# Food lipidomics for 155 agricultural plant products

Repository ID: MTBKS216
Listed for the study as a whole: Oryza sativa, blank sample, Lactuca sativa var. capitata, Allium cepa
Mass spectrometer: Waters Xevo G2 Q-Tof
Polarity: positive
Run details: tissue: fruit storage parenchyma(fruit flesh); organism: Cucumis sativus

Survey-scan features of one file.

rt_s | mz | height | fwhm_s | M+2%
737 | 714.510 | 3.3e2 | 2 | -
738 | 151.124 | 5.8e2 | 8 | -
738 | 125.109 | 6.8e2 | 9 | -
738 | 188.959 | 1.3e3 | 9 | -
739 | 147.935 | 1.1e3 | 2 | -
739 | 712.494 | 6.2e2 | 4 | -
739 | 155.114 | 6.1e2 | 2 | -
739 | 688.484 | 6.7e2 | 1 | -
739 | 392.291 | 6.1e2 | 2 | -
739 | 139.121 | 5.5e2 | 3 | -
739 | 184.154 | 3.7e2 | 2 | -
739 | 207.162 | 3.6e2 | 2 | -
739 | 167.037 | 3.5e2 | 2 | -
740 | 129.107 | 4.0e2 | 1 | -
740 | 183.153 | 8.6e2 | 2 | -
740 | 301.217 | 5.6e2 | 3 | -
740 | 450.368 | 3.3e2 | 3 | -
741 | 156.136 | 6.8e2 | 2 | -
741 | 167.033 | 3.8e2 | 2 | -
742 | 129.110 | 3.4e2 | 1 | -
742 | 114.092 | 7.4e2 | 2 | -
742 | 714.504 | 4.7e2 | 3 | -
742 | 217.106 | 3.7e2 | 2 | -
743 | 413.278 | 7.8e2 | 1 | -
743 | 872.579 | 3.7e2 | 3 | -
743 | 450.360 | 5.2e2 | 3 | -
743 | 419.319 | 4.5e2 | 1 | -
743 | 125.105 | 7.3e2 | 2 | -
743 | 183.153 | 7.0e2 | 3 | -
743 | 111.089 | 4.5e2 | 2 | -
743 | 690.515 | 8.1e2 | 2 | -
743 | 129.103 | 6.7e2 | 3 | -
743 | 427.374 | 4.5e2 | 3 | -
744 | 139.116 | 4.0e2 | 2 | -
744 | 338.347 | 3.3e2 | 3 | -
744 | 139.123 | 8.3e2 | 2 | -
744 | 279.163 | 4.3e2 | 3 | -
744 | 137.104 | 3.3e2 | 2 | -
744 | 715.505 | 4.1e2 | 1 | -
744 | 695.461 | 3.4e2 | 5 | -
745 | 151.118 | 4.7e2 | 2 | -
745 | 688.467 | 3.9e2 | 2 | -
745 | 691.509 | 3.7e2 | 6 | -
745 | 712.501 | 4.0e2 | 2 | -
746 | 151.126 | 4.4e2 | 5 | -
746 | 167.034 | 4.3e2 | 3 | -
746 | 451.349 | 3.6e2 | 1 | -
747 | 128.107 | 1.1e3 | 19 | -
747 | 118.084 | 3.6e2 | 1 | -
747 | 198.159 | 3.3e2 | 2 | -
747 | 450.359 | 7.7e2 | 2 | -
747 | 427.381 | 7.4e2 | 3 | -
747 | 158.156 | 4.0e2 | 2 | -
748 | 690.511 | 6.8e2 | 2 | -
748 | 183.150 | 9.2e2 | 9 | -
748 | 392.286 | 6.8e2 | 1 | -
748 | 871.576 | 3.8e2 | 2 | -
748 | 279.160 | 4.1e2 | 2 | -
748 | 149.024 | 9.2e2 | 7 | -
748 | 688.496 | 8.4e2 | 2 | -
748 | 690.499 | 5.6e2 | 2 | -
749 | 171.151 | 5.3e2 | 6 | -
749 | 716.527 | 3.5e2 | 2 | -
749 | 142.125 | 5.7e2 | 1 | -
749 | 125.107 | 7.0e2 | 5 | -
749 | 714.503 | 7.5e2 | 6 | -
749 | 171.139 | 3.4e2 | 3 | -
750 | 155.118 | 7.3e2 | 6 | -
750 | 712.468 | 3.2e2 | 2 | -
750 | 451.355 | 3.2e2 | 1 | -
750 | 279.159 | 4.2e2 | 2 | -
750 | 871.556 | 3.9e2 | 2 | -
750 | 165.137 | 3.9e2 | 2 | -
751 | 219.171 | 7.7e2 | 2 | -
751 | 301.217 | 6.2e2 | 10 | -
751 | 237.113 | 4.1e2 | 2 | -
751 | 167.039 | 3.5e2 | 2 | -
751 | 190.957 | 9.1e2 | 2 | -
751 | 111.092 | 6.7e2 | 13 | -
751 | 691.496 | 3.7e2 | 2 | -
752 | 129.097 | 5.5e2 | 1 | -
752 | 279.163 | 7.4e2 | 2 | -
752 | 207.159 | 4.3e2 | 6 | -
752 | 137.109 | 3.8e2 | 3 | -
752 | 188.958 | 9.2e2 | 5 | -
752 | 716.523 | 4.2e2 | 2 | -
752 | 128.116 | 3.5e2 | 2 | -
752 | 170.158 | 4.1e2 | 2 | -
753 | 714.516 | 3.5e2 | 2 | -
753 | 688.488 | 8.2e2 | 3 | -
754 | 690.499 | 7.2e2 | 2 | -
754 | 149.027 | 5.2e2 | 2 | -
754 | 392.281 | 4.7e2 | 6 | -
754 | 170.155 | 4.0e2 | 3 | -
755 | 195.137 | 3.3e2 | 1 | -
755 | 139.127 | 4.0e2 | 2 | -
755 | 301.219 | 3.3e2 | 9 | -
755 | 125.108 | 7.4e2 | 1 | -
755 | 279.157 | 5.5e2 | 1 | -
756 | 151.125 | 6.4e2 | 6 | -
